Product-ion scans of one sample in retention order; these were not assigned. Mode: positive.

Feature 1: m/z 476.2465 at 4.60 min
strong, over 25% | 175.1188, 347.2045, 476.2468
weak, up to 25% | 128.0707, 244.0123, 303.1543, 325.1156, 330.1789, 348.2050, 458.2376

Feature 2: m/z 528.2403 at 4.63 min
strong, over 25% | 188.0919, 349.1608, 367.1714
weak, up to 25% | 206.1025, 232.1177, 260.1131, 303.1562, 325.1613, 350.1643, 368.1737

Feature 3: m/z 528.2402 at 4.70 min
strong, over 25% | 188.0917, 349.1602, 350.1633, 368.1739
weak, up to 25% | 189.0956, 260.1123, 261.1157, 304.1598, 351.1645, 367.1713

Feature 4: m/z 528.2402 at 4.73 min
strong, over 25% | 188.0918, 349.1604, 367.1709
weak, up to 25% | 206.1024, 232.1178, 260.1128, 278.1234, 303.1550, 350.1638, 368.1742

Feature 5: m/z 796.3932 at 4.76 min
strong, over 25% | 173.0927, 302.1353, 303.1376, 319.1983, 448.2398, 449.2442, 520.2792, 780.3811
weak, up to 25% | 278.1236, 320.2007

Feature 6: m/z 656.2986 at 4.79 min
strong, over 25% | 147.0764, 218.1129, 303.1571, 331.1497, 349.1599
weak, up to 25% | 201.0884, 260.1121, 278.1233, 350.1661, 477.2217

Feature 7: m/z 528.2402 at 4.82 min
strong, over 25% | 188.0917, 349.1605, 350.1635, 367.1710
weak, up to 25% | 162.0761, 189.0953, 232.1182, 260.1129, 303.1551, 368.1740

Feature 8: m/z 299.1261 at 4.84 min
strong, over 25% | 130.9386, 187.0012
weak, up to 25% | 57.0707, 132.9346, 153.0137, 188.0035, 188.9968, 252.9188

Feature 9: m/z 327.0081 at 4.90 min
strong, over 25% | 98.9846, 174.9923
weak, up to 25% | 176.9893, 228.9785

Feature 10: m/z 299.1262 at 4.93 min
strong, over 25% | 130.9386, 187.0011
weak, up to 25% | 57.0706, 132.9345, 153.0130, 188.0039, 188.9965

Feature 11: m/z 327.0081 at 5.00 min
strong, over 25% | 98.9847, 174.9924
weak, up to 25% | 176.9893, 228.9787, 246.9896

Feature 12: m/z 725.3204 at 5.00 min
strong, over 25% | 173.0922, 174.0957, 248.1241, 249.1276, 302.1356, 303.1376, 350.1630, 377.1678, 378.1716
weak, up to 25% | 349.1631

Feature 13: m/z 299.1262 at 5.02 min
strong, over 25% | 130.9386, 187.0012
weak, up to 25% | 57.0707, 132.9342, 153.0135, 188.0039, 188.9958

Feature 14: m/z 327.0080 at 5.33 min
strong, over 25% | 98.9846, 174.9922
weak, up to 25% | 176.9889, 228.9783

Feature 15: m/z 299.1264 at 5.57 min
strong, over 25% | 130.9387, 187.0013
weak, up to 25% | 57.0706, 153.0137, 188.0045, 188.9966

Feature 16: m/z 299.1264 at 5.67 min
strong, over 25% | 130.9387, 187.0011
weak, up to 25% | 57.0706, 132.9346, 153.0138, 188.0035, 188.9966

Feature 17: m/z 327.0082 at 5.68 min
strong, over 25% | 98.9846, 174.9922
weak, up to 25% | 60.0453, 72.0450, 162.0762, 175.1191, 176.9891, 188.0923, 228.9781, 246.9901

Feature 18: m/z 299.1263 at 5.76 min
strong, over 25% | 130.9388, 187.0011
weak, up to 25% | 57.0706, 153.0134, 188.9973

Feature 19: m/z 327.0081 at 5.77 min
strong, over 25% | 98.9846, 174.9922
weak, up to 25% | 176.9889, 228.9784

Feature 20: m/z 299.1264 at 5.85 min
strong, over 25% | 130.9387, 187.0012
weak, up to 25% | 57.0707, 132.9346, 153.0139, 188.0048, 188.9975

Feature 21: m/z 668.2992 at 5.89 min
strong, over 25% | 191.1027, 192.1059, 303.1551, 320.1440, 321.1478
weak, up to 25% | 173.0918, 304.1593, 349.1610, 350.1630, 392.1847

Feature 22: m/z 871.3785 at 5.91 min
strong, over 25% | 191.1026, 320.1447, 349.1608, 391.1815, 650.2888, 668.2974, 669.2980
weak, up to 25% | 173.0929, 303.1546, 331.1499

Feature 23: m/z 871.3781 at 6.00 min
strong, over 25% | 191.1027, 320.1451, 349.1607, 391.1824, 650.2874, 668.2986
weak, up to 25% | 303.1558, 321.1467, 331.1502, 669.3036

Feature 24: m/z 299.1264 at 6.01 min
strong, over 25% | 130.9385, 187.0012
weak, up to 25% | 57.0706, 153.0136, 188.9967

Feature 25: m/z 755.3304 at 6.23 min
strong, over 25% | 173.0920, 174.0950, 278.1346, 279.1375, 302.1348, 303.1332, 407.1763, 408.1805
weak, up to 25% | 350.1632, 373.1706

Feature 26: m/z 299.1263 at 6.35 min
strong, over 25% | 130.9387, 187.0012
weak, up to 25% | 57.0707, 153.0135, 188.0035, 188.9969, 243.0643

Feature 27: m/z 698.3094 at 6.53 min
strong, over 25% | 147.0763, 218.1140, 303.1551, 331.1489, 349.1609, 350.1647, 477.2183
weak, up to 25% | 188.0923, 260.1123, 615.6199

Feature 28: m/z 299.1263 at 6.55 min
strong, over 25% | 130.9386, 187.0012
weak, up to 25% | 57.0707, 153.0134, 188.0038, 188.9966

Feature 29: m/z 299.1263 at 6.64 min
strong, over 25% | 130.9386, 187.0012
weak, up to 25% | 57.0707, 132.9344, 153.0134, 188.0038, 188.9966, 243.0629

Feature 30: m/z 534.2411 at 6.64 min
strong, over 25% | 173.0921, 262.1400, 302.1350
weak, up to 25% | 102.0551, 128.0705, 144.0657, 199.1082, 239.1029, 391.1830

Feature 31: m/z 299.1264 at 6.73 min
strong, over 25% | 130.9386, 187.0011
weak, up to 25% | 57.0707, 132.9342, 153.0136, 188.0035, 188.9966

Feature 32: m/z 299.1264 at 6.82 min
strong, over 25% | 130.9386, 187.0013
weak, up to 25% | 57.0707, 153.0136, 188.0048, 188.9969

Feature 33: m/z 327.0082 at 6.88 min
strong, over 25% | 98.9846, 174.9924
weak, up to 25% | 176.9886, 228.9785

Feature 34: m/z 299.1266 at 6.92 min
strong, over 25% | 130.9387, 187.0013
weak, up to 25% | 57.0707, 153.0137, 188.0043, 188.9969

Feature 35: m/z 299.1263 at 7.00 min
strong, over 25% | 130.9386, 187.0012
weak, up to 25% | 57.0707, 132.9345, 153.0134, 188.0042, 188.9970, 243.0639

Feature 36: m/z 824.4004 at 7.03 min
strong, over 25% | 824.3992
weak, up to 25% | 175.1186, 302.1342, 347.2065, 476.2494, 678.7526, 721.7668, 756.0214, 806.3864, 807.3912

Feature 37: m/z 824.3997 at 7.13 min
strong, over 25% | 824.3998
weak, up to 25% | 173.0929, 175.1190, 302.1361, 330.1792, 347.2032, 348.2060, 476.2483, 806.3907, 807.3829

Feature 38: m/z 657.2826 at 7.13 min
strong, over 25% | 219.0975, 260.1127, 278.1233, 303.1550, 331.1500, 349.1605, 350.1632, 478.2033
weak, up to 25% | 188.0918, 496.2132

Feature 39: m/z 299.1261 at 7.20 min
strong, over 25% | 130.9386, 187.0011
weak, up to 25% | 57.0707, 153.0135, 188.0045, 188.9966

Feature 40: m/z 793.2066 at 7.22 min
strong, over 25% | 695.2284, 696.2357
weak, up to 25% | 86.9979, 322.8893, 423.1259, 447.0968, 566.1846, 568.6555, 677.2157, 678.2187

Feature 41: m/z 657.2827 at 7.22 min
strong, over 25% | 219.0977, 260.1130, 278.1234, 303.1549, 331.1500, 349.1605, 350.1632, 478.2034
weak, up to 25% | 188.0918, 496.2142

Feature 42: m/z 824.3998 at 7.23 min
strong, over 25% | 824.4006
weak, up to 25% | 81.9497, 92.0833, 173.0920, 175.1189, 179.1830, 313.7697, 347.2061, 476.2466, 807.3780

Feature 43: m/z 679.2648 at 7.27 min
strong, over 25% | 679.2658
weak, up to 25% | 64.0628, 153.9076, 179.9496, 296.0744, 417.4598, 466.9706, 504.2086, 518.1951, 550.2231

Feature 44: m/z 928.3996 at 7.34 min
strong, over 25% | 173.0923, 248.1241, 302.1346, 331.1507, 349.1584, 377.1664, 725.3185
weak, up to 25% | 373.1705, 707.3026, 726.3194

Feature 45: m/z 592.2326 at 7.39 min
strong, over 25% | 592.2324
weak, up to 25% | 138.0552, 171.1126, 204.0867, 300.2391, 389.1535, 390.9964, 521.1958, 522.2017, 570.5250

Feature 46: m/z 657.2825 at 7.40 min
strong, over 25% | 188.0919, 219.0974, 260.1130, 278.1240, 303.1544, 331.1493, 349.1604, 478.2025
weak, up to 25% | 232.1182, 350.1634

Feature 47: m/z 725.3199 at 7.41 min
strong, over 25% | 173.0920, 174.0958, 248.1240, 249.1271, 302.1347, 379.1726
weak, up to 25% | 250.1279, 349.1619, 377.1626, 378.1679

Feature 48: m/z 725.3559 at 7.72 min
strong, over 25% | 173.0920, 174.0955, 248.1608, 249.1635, 302.1353, 303.1345
weak, up to 25% | 175.0968, 304.1355, 351.1663, 709.3500

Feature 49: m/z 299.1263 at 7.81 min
strong, over 25% | 130.9387, 187.0012
weak, up to 25% | 57.0707, 132.9346, 153.0134, 188.9966

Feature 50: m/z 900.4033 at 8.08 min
strong, over 25% | 173.0921, 262.1397, 302.1346, 331.1498, 349.1606, 373.1721, 391.1823, 721.3243, 739.3351, 740.3385

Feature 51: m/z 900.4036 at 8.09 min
strong, over 25% | 173.0920, 262.1397, 263.1426, 302.1346, 303.1331, 349.1604, 391.1822, 392.1850, 722.3270, 740.3381

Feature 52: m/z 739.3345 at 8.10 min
strong, over 25% | 173.0921, 174.0958, 262.1399, 263.1429, 264.1447, 302.1345, 303.1389, 392.1852, 393.1872
weak, up to 25% | 304.1398

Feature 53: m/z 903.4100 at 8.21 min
strong, over 25% | 173.0923, 262.1400, 263.1430, 264.1439, 302.1347, 303.1342, 391.1819, 392.1846, 393.1877, 742.3437

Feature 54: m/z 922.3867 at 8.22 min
strong, over 25% | 922.3868
weak, up to 25% | 262.1414, 302.1382, 550.2242, 661.2548, 662.2631, 739.3374, 761.3165, 762.3214, 763.3035

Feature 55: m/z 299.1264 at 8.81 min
strong, over 25% | 130.9387, 187.0012
weak, up to 25% | 57.0706, 132.9343, 153.0133, 188.0037, 188.9972

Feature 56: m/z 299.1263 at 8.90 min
strong, over 25% | 130.9386, 187.0011
weak, up to 25% | 57.0707, 132.9344, 153.0134, 188.0033, 188.9966, 243.0634

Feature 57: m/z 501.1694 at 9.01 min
strong, over 25% | 501.1692
weak, up to 25% | 134.1108, 188.7905, 298.0897, 379.1627, 392.1202, 401.1271, 429.1486, 430.1532, 460.0399

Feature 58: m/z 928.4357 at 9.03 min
strong, over 25% | 173.0924, 262.1403, 288.1555, 359.1925, 377.2029, 448.2416, 618.2955, 707.3394, 725.3569, 726.3594

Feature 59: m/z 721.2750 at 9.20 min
strong, over 25% | 721.2745
weak, up to 25% | 138.0556, 204.0866, 301.3154, 333.6854, 518.1968, 519.2012, 546.2242, 592.2343, 593.2401

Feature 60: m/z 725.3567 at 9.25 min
strong, over 25% | 173.0921, 174.0957, 248.1607, 249.1639, 302.1346, 303.1328, 349.1608
weak, up to 25% | 188.0921, 260.1133, 373.1729

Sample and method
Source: Clostridium difficile
Acquired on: UHPLC dionex 3000- qExactive Focus
Sample: time: 6 h exponential growth; material: peptidoglycan muropeptides from vegetative cells; medium: sporulation medium; strain: 630Δerm
Dataset: 2020 LCMS CdifficilePGs deacetylation
